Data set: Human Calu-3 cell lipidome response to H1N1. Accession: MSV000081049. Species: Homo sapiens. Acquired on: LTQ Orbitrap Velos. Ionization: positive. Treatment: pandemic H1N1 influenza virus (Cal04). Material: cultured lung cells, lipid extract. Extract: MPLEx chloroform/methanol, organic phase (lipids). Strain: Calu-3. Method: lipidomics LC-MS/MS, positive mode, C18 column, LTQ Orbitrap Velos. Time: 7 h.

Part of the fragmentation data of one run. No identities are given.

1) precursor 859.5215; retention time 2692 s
Product m/z | int
599.5000 | 100
283.0117 | 33
841.5950 | 30
503.2759 | 18
800.4818 | 15
577.5259 | 12
521.2158 | 10
284.9847 | 8
343.3297 | 7
184.1389 | 7
576.4818 | 7
284.0709 | 7
475.2804 | 6
313.2888 | 6
597.5033 | 5
621.2166 | 5
269.2624 | 5
264.9903 | 4
600.6465 | 4
705.4802 | 4
575.5168 | 3
797.8772 | 3

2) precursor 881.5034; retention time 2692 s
Product m/z | int
283.0149 | 100
621.4767 | 16
599.4944 | 12
313.2693 | 10
265.0048 | 4

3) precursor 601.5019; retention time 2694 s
Product m/z | int
314.2726 | 100
601.5012 | 67
95.0843 | 58
315.2758 | 56
313.2692 | 51
119.0839 | 38
91.0531 | 35
109.0997 | 35
105.0685 | 31
133.0995 | 24
93.0687 | 20
120.0871 | 20
123.1153 | 20
96.0876 | 19
121.0994 | 15
110.1032 | 15
203.1763 | 14
204.1801 | 14
134.1028 | 14
107.0839 | 13
106.0716 | 13
97.0999 | 12

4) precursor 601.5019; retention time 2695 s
Product m/z | int
314.2901 | 100
315.2639 | 65
313.2609 | 51
270.1794 | 8
271.3281 | 7
583.5601 | 4

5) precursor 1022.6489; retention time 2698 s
Product m/z | int
1004.6881 | 100
903.5209 | 84
1005.5223 | 43
536.6572 | 13
518.5942 | 13
949.5503 | 13
1003.7389 | 11
860.6614 | 11
1022.6526 | 9
904.5129 | 8
842.6868 | 7
959.5201 | 6
843.4873 | 6
673.4559 | 6
680.6074 | 5
986.5973 | 5
698.5474 | 4
964.5045 | 4
861.8143 | 4
684.0814 | 3
984.2932 | 3
944.7150 | 3

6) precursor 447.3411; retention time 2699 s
Product m/z | int
307.1368 | 100
289.1034 | 46
141.0326 | 44
85.0605 | 15
429.2180 | 10
166.9709 | 8
148.9748 | 8
99.1270 | 5
391.0126 | 5

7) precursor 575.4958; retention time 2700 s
Product m/z | int
575.4954 | 100
95.0843 | 55
109.0998 | 39
121.0995 | 28
135.1149 | 25
123.1152 | 25
97.0999 | 21
137.1306 | 13
149.1304 | 11
265.2488 | 11
93.0687 | 11
107.0841 | 11
263.2330 | 10
237.2178 | 8
239.2331 | 8
111.1155 | 7
163.1459 | 7
219.2073 | 6
151.1460 | 5
175.1454 | 5
133.0992 | 4
153.1252 | 4

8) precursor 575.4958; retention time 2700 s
Product m/z | int
319.2230 | 100
263.1460 | 88
265.1899 | 79
237.1385 | 57
501.5540 | 46
239.1912 | 39
321.2021 | 27
519.4965 | 25
557.4667 | 24
135.1077 | 24
339.3377 | 20
245.2523 | 19
247.1968 | 18
219.1257 | 17
149.0625 | 17
137.1304 | 16
301.1941 | 15
189.1013 | 14
161.1249 | 14
121.1090 | 13
293.2441 | 12
163.1746 | 12

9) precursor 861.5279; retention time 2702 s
Product m/z | int
601.5031 | 100
843.5872 | 40
600.6438 | 33
599.4877 | 21
661.7565 | 9
774.5668 | 9
523.2535 | 9
366.0364 | 9
314.2855 | 9
802.4517 | 8
583.2826 | 7
531.2587 | 7
699.6416 | 6
621.4607 | 6
839.1543 | 6
844.6183 | 6
785.6947 | 5
577.6732 | 5
592.8398 | 5
629.6442 | 5
676.7313 | 5
184.0358 | 5

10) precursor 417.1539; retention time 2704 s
Product m/z | int
417.1530 | 100
228.9991 | 18
147.1147 | 11
361.0915 | 9
279.1105 | 4
223.0486 | 4
305.0295 | 4
215.1397 | 4
189.1611 | 2
165.0288 | 1
161.1302 | 1
159.0782 | 1
271.2015 | 1
147.0184 | 1
133.0994 | 1
91.0531 | 1
210.9885 | 1
215.0804 | 1
117.0084 | 1
353.1830 | 1
193.0383 | 1
241.0594 | 1

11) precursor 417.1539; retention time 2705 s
Product m/z | int
361.0357 | 100
335.1284 | 68
279.0802 | 51
305.0180 | 23
229.0244 | 19
215.0657 | 15
223.0630 | 14
271.2346 | 6
399.4112 | 5
159.1175 | 5
164.9648 | 4
147.0805 | 4
187.1143 | 4
353.2464 | 4

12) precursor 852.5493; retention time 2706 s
Product m/z | int
834.9276 | 100
793.8566 | 65
754.6412 | 45
634.6265 | 41
835.6860 | 36
796.6134 | 25
763.1730 | 22
794.7834 | 22
820.4320 | 22
503.6023 | 21
674.6617 | 19
764.9175 | 19
645.5542 | 17
598.5233 | 15
494.1050 | 13
568.3605 | 13
601.5231 | 12
610.2708 | 11
792.6423 | 10
230.7508 | 10
595.3914 | 9
184.0722 | 9

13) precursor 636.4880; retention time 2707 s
Product m/z | int
184.0380 | 100
581.2995 | 53
309.3027 | 4
437.4399 | 3
619.2395 | 3

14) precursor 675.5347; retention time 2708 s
Product m/z | int
184.0342 | 100
657.5679 | 23

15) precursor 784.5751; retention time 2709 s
Product m/z | int
766.6801 | 100
183.9655 | 47
725.6205 | 40
643.4888 | 19
599.4464 | 14
767.7902 | 7
437.3557 | 6
728.4335 | 3

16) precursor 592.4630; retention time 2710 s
Product m/z | int
104.1057 | 100
184.0706 | 30
592.4607 | 18
124.9981 | 7

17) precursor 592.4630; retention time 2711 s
Product m/z | int
451.4243 | 100
364.3879 | 28
574.3873 | 24
575.4556 | 19
583.7963 | 8
280.1801 | 7
534.2855 | 6
533.6132 | 4
323.2987 | 3

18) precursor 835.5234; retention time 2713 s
Product m/z | int
776.3667 | 100
817.5348 | 53
748.5233 | 45
575.6332 | 33
747.4519 | 30
750.2457 | 25
652.8722 | 23
757.7142 | 23
562.5948 | 21
497.4243 | 18
659.6604 | 16
601.3060 | 16
737.8523 | 16
807.3599 | 15
793.4623 | 13
634.7568 | 12
478.2807 | 11
479.1139 | 11
183.9700 | 10
790.2903 | 10
629.1245 | 9
317.0468 | 8

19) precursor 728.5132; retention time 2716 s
Product m/z | int
183.9906 | 100
710.5073 | 26
668.5198 | 19
669.5275 | 18
687.5387 | 6
595.7039 | 3
554.3820 | 3
444.2328 | 3

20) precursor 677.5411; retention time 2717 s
Product m/z | int
184.0707 | 100
185.0742 | 29
186.0750 | 13
124.9981 | 3

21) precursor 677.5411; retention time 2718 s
Product m/z | int
184.0103 | 100
185.0856 | 30
659.6437 | 29
186.0656 | 7

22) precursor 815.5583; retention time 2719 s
Product m/z | int
573.5297 | 100
797.7153 | 67
184.0688 | 54
532.7926 | 48
557.3252 | 45
486.3666 | 39
792.1313 | 34
673.6753 | 33
413.2897 | 26
625.6107 | 24
539.2209 | 23
798.6920 | 23
659.5247 | 22
783.5773 | 20
442.4426 | 19
437.1089 | 18
568.2747 | 17
461.3687 | 16
485.1732 | 15
474.8026 | 11
664.4214 | 11
152.8813 | 9

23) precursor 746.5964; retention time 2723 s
Product m/z | int
184.0181 | 100
728.4034 | 15
547.3461 | 13
364.2887 | 12
729.4125 | 7
504.4547 | 6
509.1233 | 4
702.6636 | 4
687.6508 | 4
383.2347 | 3
605.7767 | 3

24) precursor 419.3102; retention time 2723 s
Product m/z | int
149.0212 | 100
117.0681 | 8
345.9942 | 5
379.1771 | 4
115.9694 | 4
135.0789 | 4
301.0882 | 4
194.9767 | 4
316.6614 | 4
307.3574 | 4
220.1591 | 4
118.9060 | 3

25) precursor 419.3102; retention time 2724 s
Product m/z | int
275.1079 | 100
127.0906 | 43
293.1519 | 36
401.4179 | 21
149.0406 | 16
363.1070 | 8
85.1100 | 5
289.1406 | 5
383.1329 | 5
361.2898 | 5
402.2625 | 4
374.2230 | 4
265.3144 | 3
297.2297 | 3

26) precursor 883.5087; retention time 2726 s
Product m/z | int
283.0148 | 100
284.0183 | 31
285.0193 | 20
623.4821 | 13
601.5004 | 11
184.0704 | 7
313.2696 | 6
314.2727 | 5
265.0047 | 4
622.4799 | 4
621.4760 | 3

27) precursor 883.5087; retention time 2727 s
Product m/z | int
623.5197 | 100
622.5021 | 31
621.5114 | 22
282.9365 | 21
601.5610 | 9
283.9980 | 8
865.5249 | 5
285.0692 | 4
600.5516 | 4

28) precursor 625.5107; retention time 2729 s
Product m/z | int
625.5087 | 100
339.2843 | 78
95.0843 | 75
109.0997 | 48
121.0995 | 45
119.0840 | 43
91.0531 | 40
131.0838 | 37
93.0687 | 35
105.0684 | 31
133.0993 | 27
135.1148 | 26
107.0841 | 26
117.0682 | 24
145.0990 | 23
97.0999 | 21
147.1145 | 19
203.1766 | 19
123.1152 | 17
159.1148 | 13
149.1302 | 13
173.1297 | 12

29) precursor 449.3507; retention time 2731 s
Product m/z | int
449.3454 | 100
141.0836 | 45
309.2555 | 43
308.1995 | 37
291.2159 | 31
290.1885 | 28
431.4037 | 23
142.0996 | 20
143.0586 | 15
289.1933 | 13
307.1953 | 8
433.0519 | 4
83.1032 | 3
295.2039 | 3
350.3645 | 3
375.2100 | 2
305.3463 | 2
167.1166 | 2
393.1892 | 2
392.2249 | 2
432.3447 | 2
168.1557 | 2

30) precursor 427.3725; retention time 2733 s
Product m/z | int
111.0425 | 100
101.0583 | 67
129.0527 | 40
324.3201 | 6
427.3686 | 3
147.0638 | 3
95.0839 | 3

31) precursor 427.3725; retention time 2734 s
Product m/z | int
269.1353 | 100
409.3218 | 94
287.2284 | 28
128.9244 | 17
410.3351 | 4
141.1815 | 3

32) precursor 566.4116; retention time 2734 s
Product m/z | int
425.3930 | 100
104.1057 | 43
184.0705 | 7

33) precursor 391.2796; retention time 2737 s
Product m/z | int
373.2552 | 100
261.2038 | 57
293.2617 | 45
355.1035 | 41
356.2151 | 30
279.2155 | 29
331.2734 | 26
349.1198 | 26
233.0336 | 22
177.1573 | 20
280.2260 | 18
346.0461 | 16
376.1277 | 15
149.1284 | 14
195.1047 | 13
220.2714 | 11
348.3695 | 10
278.1003 | 7
333.1818 | 6
125.1457 | 5
161.0544 | 5

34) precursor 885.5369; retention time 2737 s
Product m/z | int
184.0705 | 100
625.5087 | 44
339.2835 | 16
369.2739 | 13
185.0735 | 11
283.0159 | 10
313.2677 | 7
269.2237 | 7
287.2346 | 6
343.2624 | 5
815.4558 | 5
772.2157 | 5
741.6222 | 5
800.6819 | 4
285.0172 | 4
109.1000 | 4
652.1522 | 4
671.2643 | 4
294.9770 | 4
344.7010 | 3
293.0701 | 3
101.8715 | 3

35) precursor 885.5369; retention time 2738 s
Product m/z | int
625.6143 | 100
867.5936 | 27
369.1181 | 15
731.5714 | 12
700.4753 | 12
826.5239 | 12
603.6105 | 9
793.6298 | 8
622.5907 | 7
343.2352 | 6
184.0835 | 6
765.5298 | 6
283.1099 | 6
589.6121 | 6
477.4592 | 6
617.4044 | 5
854.5000 | 5
624.6268 | 4
851.7959 | 4
829.5051 | 4
848.5316 | 4
813.9485 | 3

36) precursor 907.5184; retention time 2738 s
Product m/z | int
283.0151 | 100
647.4919 | 16
625.5102 | 12
339.2848 | 8
265.0048 | 4

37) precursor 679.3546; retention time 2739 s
Product m/z | int
184.0705 | 100
185.0741 | 28
186.0748 | 27
187.0777 | 5
621.3359 | 3
133.0838 | 3

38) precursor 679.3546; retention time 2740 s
Product m/z | int
184.0479 | 100
661.5303 | 51
623.4427 | 32
662.5219 | 27
607.0648 | 27
660.7479 | 23
619.4079 | 23
186.0399 | 20
616.5254 | 17
327.1604 | 17
621.4471 | 17
581.4538 | 16
185.0329 | 16
561.6381 | 15
577.7953 | 13
505.3259 | 12
338.7972 | 11
620.5156 | 11
434.2582 | 11
513.1904 | 10
606.2022 | 10
500.5296 | 10

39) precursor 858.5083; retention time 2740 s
Product m/z | int
283.0148 | 100
184.0705 | 73
284.0181 | 18
576.4987 | 8
265.0049 | 6
203.0495 | 6
95.0844 | 6
109.0996 | 4
124.9982 | 3

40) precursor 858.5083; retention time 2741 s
Product m/z | int
283.0298 | 100
598.4980 | 74
576.6180 | 42
597.5939 | 16
284.0141 | 10
799.7638 | 10
184.0954 | 7
575.6604 | 7
616.6655 | 6
799.0747 | 5
839.9911 | 5
599.1484 | 4
841.0527 | 4
673.7772 | 4
516.4337 | 3
802.5753 | 3

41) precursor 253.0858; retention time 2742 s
Product m/z | int
108.9250 | 100
168.9814 | 79
116.9663 | 71
195.0330 | 33
132.9610 | 29
150.9535 | 20
126.9351 | 17
229.9203 | 15
109.0997 | 12
95.0842 | 12
196.1680 | 8
98.9829 | 8
123.1149 | 7
150.9705 | 7
192.9994 | 6
235.1994 | 6
137.0934 | 5
121.0993 | 5
235.1796 | 5
211.0249 | 5
98.0948 | 5
211.0134 | 5

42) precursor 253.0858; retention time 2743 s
Product m/z | int
235.1053 | 100
211.0895 | 63
195.0540 | 38
192.9748 | 35
207.1877 | 18
175.0053 | 15
191.2149 | 10
197.1583 | 9
225.1237 | 8
168.9238 | 8
151.1524 | 7
134.9275 | 6
138.0828 | 5
177.0352 | 4
111.1033 | 4
189.1548 | 4
133.1589 | 4

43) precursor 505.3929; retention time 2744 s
Product m/z | int
497.0479 | 100
488.4393 | 76
487.3730 | 57
470.5510 | 48
445.3266 | 32
205.1392 | 22
449.3329 | 18
325.3425 | 15
173.1715 | 14
446.1028 | 14
389.4286 | 13
428.3250 | 10
447.3954 | 10
493.6033 | 10
403.4384 | 10
261.2676 | 10
417.2691 | 9
464.2036 | 8
151.1309 | 8
297.2538 | 8
285.1967 | 8
489.5149 | 7

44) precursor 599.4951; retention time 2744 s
Product m/z | int
313.2691 | 100
599.4936 | 46
95.0843 | 39
119.0839 | 29
109.0997 | 25
91.0531 | 22
133.0993 | 19
203.1762 | 18
105.0684 | 17
121.0995 | 14
93.0686 | 14
123.1151 | 12
107.0841 | 11
131.0838 | 10
239.2337 | 10
367.2797 | 10
269.2223 | 9
97.1000 | 9
147.1150 | 9
145.0993 | 8
117.0683 | 7
137.1306 | 7

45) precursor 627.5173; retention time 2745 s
Product m/z | int
627.5169 | 100
340.2877 | 58
95.0843 | 57
341.2914 | 34
119.0841 | 32
339.2845 | 30
109.0997 | 29
91.0530 | 27
96.0876 | 25
121.0994 | 24
105.0684 | 22
93.0688 | 21
133.0993 | 21
97.0999 | 20
135.1147 | 19
450.9706 | 18
120.0872 | 17
204.1792 | 16
203.1770 | 15
117.0684 | 13
110.1032 | 13
107.0840 | 12

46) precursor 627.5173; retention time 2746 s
Product m/z | int
340.2877 | 100
341.2773 | 82
339.2480 | 52
627.5083 | 23
270.2119 | 12
269.1999 | 9
609.4033 | 8
271.1772 | 6
394.1258 | 5
344.2935 | 5
248.2815 | 5
463.0829 | 3
266.2510 | 3
353.1328 | 3
343.3672 | 3

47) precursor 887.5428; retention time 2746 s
Product m/z | int
184.0704 | 100
627.5156 | 17
283.0156 | 11
185.0747 | 8
581.3444 | 6
134.8418 | 5
94.1261 | 5
147.1256 | 5
384.9112 | 5
367.8687 | 4
641.8497 | 4
105.8565 | 4
177.9583 | 4
134.8290 | 4

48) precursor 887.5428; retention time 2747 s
Product m/z | int
627.5629 | 100
626.5978 | 35
869.6267 | 23
625.4863 | 22
699.6101 | 11
857.4512 | 9
801.8071 | 9
662.6478 | 7
853.7893 | 6
443.3636 | 6
657.5717 | 5
811.4622 | 5
467.7155 | 5
184.0407 | 5
849.4956 | 5
871.2007 | 5
340.2144 | 5
361.3643 | 4
344.2121 | 4
451.1228 | 4
793.7644 | 4
624.3915 | 4

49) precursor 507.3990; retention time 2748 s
Product m/z | int
489.3450 | 100
490.2525 | 34
447.5269 | 21
471.3897 | 15
449.2857 | 14
463.3839 | 14
422.4024 | 13
395.2075 | 12
253.0232 | 11
479.5616 | 10
224.9868 | 8
348.9872 | 8
475.9630 | 8
285.2511 | 8
299.0973 | 8
305.1241 | 8
448.3567 | 8
461.3423 | 7
369.4131 | 7
351.1739 | 7
477.4711 | 6
339.2565 | 6

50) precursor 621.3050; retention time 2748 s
Product m/z | int
415.1740 | 100
433.1478 | 57
225.0642 | 54
509.1775 | 50
271.2016 | 44
295.1415 | 34
279.1105 | 31
229.0955 | 27
335.1725 | 27
337.1877 | 26
453.1169 | 23
285.1572 | 21
223.0485 | 21
215.1398 | 21
239.0796 | 16
281.1256 | 13
377.0859 | 9
147.1146 | 9
161.0938 | 8
159.0781 | 8
243.1711 | 8
565.2354 | 7

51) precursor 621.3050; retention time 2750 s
Product m/z | int
415.2258 | 100
565.3406 | 65
433.2141 | 33
225.0452 | 23
509.2787 | 23
295.0864 | 15
337.2566 | 11
215.2117 | 9
271.2372 | 8
351.2828 | 8
453.1449 | 8
239.0836 | 7
285.2703 | 7
603.6711 | 6
241.2531 | 6
229.0280 | 6
335.1920 | 5
377.3029 | 5
602.8760 | 4
281.2056 | 4
566.3616 | 3
574.3775 | 3

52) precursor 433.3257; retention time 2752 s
Product m/z | int
98.9829 | 100
210.9468 | 26
208.9500 | 20
149.0211 | 7
320.9137 | 4
322.9105 | 3

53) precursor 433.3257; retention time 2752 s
Product m/z | int
320.8757 | 100
322.8878 | 77
275.1321 | 14
319.0056 | 13
288.9990 | 13
141.1373 | 8
415.3585 | 7
148.9989 | 6
210.9673 | 5
321.9261 | 4
208.9292 | 4
323.9119 | 3

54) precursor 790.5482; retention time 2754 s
Product m/z | int
605.6421 | 100
772.6735 | 85
183.9897 | 60
649.5679 | 24
731.4448 | 24
747.5586 | 23
591.3976 | 14
773.6149 | 10
650.3087 | 6
606.5535 | 6
480.4467 | 5
519.4857 | 5
717.0845 | 5
498.2999 | 5
537.5105 | 4
620.6222 | 4
383.2191 | 4
522.4660 | 4
510.5525 | 3
764.6501 | 3
459.2682 | 3
603.6366 | 3

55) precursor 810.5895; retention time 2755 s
Product m/z | int
792.6270 | 100
751.5254 | 26
793.4929 | 23
184.0695 | 15
625.4841 | 6
750.5078 | 5
665.7407 | 3
669.5096 | 3

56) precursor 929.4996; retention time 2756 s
Product m/z | int
286.9223 | 100
665.5999 | 10
647.2255 | 8
767.5179 | 3
625.4391 | 3
911.5789 | 3

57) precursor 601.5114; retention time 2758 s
Product m/z | int
601.5106 | 100
95.0844 | 69
109.0998 | 48
121.0995 | 31
123.1152 | 27
135.1149 | 25
97.1000 | 24
265.2491 | 23
263.2332 | 17
149.1303 | 16
93.0687 | 15
107.0841 | 14
137.1305 | 12
163.1460 | 11
133.0993 | 10
111.1155 | 9
147.1146 | 8
247.2387 | 8
161.1304 | 8
175.1458 | 7
151.1460 | 7
119.0838 | 6

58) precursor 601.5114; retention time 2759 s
Product m/z | int
319.2536 | 100
265.2918 | 96
263.2018 | 57
527.5325 | 43
321.2761 | 41
545.5072 | 21
177.1182 | 21
247.2117 | 20
175.1458 | 18
149.1890 | 17
583.6017 | 17
163.1786 | 14
135.0960 | 12
189.1893 | 11
301.3502 | 11
235.1337 | 10
165.1677 | 9
315.3646 | 8
147.1520 | 7
314.3733 | 7
320.1202 | 7
245.2809 | 6

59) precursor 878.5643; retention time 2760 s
Product m/z | int
184.0705 | 100
286.9868 | 28
625.5046 | 8
227.1073 | 7
126.1639 | 7
702.5869 | 7
277.2126 | 7
168.1936 | 6
116.0355 | 6
485.0813 | 6
359.2191 | 6
148.9235 | 6
208.9977 | 6
321.7197 | 6
136.8636 | 6

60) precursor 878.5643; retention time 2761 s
Product m/z | int
860.8247 | 100
819.6600 | 92
286.8787 | 54
861.6588 | 33
679.4907 | 32
184.0637 | 30
450.2361 | 20
846.5127 | 18
674.3871 | 18
361.2510 | 17
337.1937 | 17
792.1606 | 16
308.3043 | 15
706.4242 | 14
639.7358 | 13
282.9989 | 12
646.7289 | 11
820.4890 | 10
581.3120 | 10
638.6520 | 9
539.0878 | 8
464.5021 | 7

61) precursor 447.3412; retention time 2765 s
Product m/z | int
289.0912 | 100
141.1000 | 85
307.1478 | 62
85.0950 | 14
99.0756 | 14
149.0630 | 3

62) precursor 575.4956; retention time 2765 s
Product m/z | int
575.4954 | 100
95.0844 | 58
121.0996 | 38
109.0998 | 37
135.1149 | 35
97.1000 | 25
123.1152 | 24
237.2180 | 17
149.1305 | 17
265.2489 | 15
111.1154 | 14
137.1306 | 14
107.0842 | 12
93.0687 | 10
219.2074 | 9
163.1460 | 7
151.1459 | 6
247.2387 | 6
111.0790 | 4
263.2325 | 4
177.1609 | 4
153.1253 | 4

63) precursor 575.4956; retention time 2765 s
Product m/z | int
265.2156 | 100
237.1779 | 69
313.2562 | 48
339.2639 | 47
321.2797 | 38
501.5157 | 35
247.1726 | 20
319.2953 | 20
219.1321 | 19
135.0773 | 19
557.4124 | 15
263.2761 | 14
149.0808 | 11
293.2822 | 11
163.1344 | 9
239.1431 | 8
121.0603 | 7
519.5275 | 7
123.1531 | 7
558.4503 | 7
245.3056 | 6
137.1032 | 6
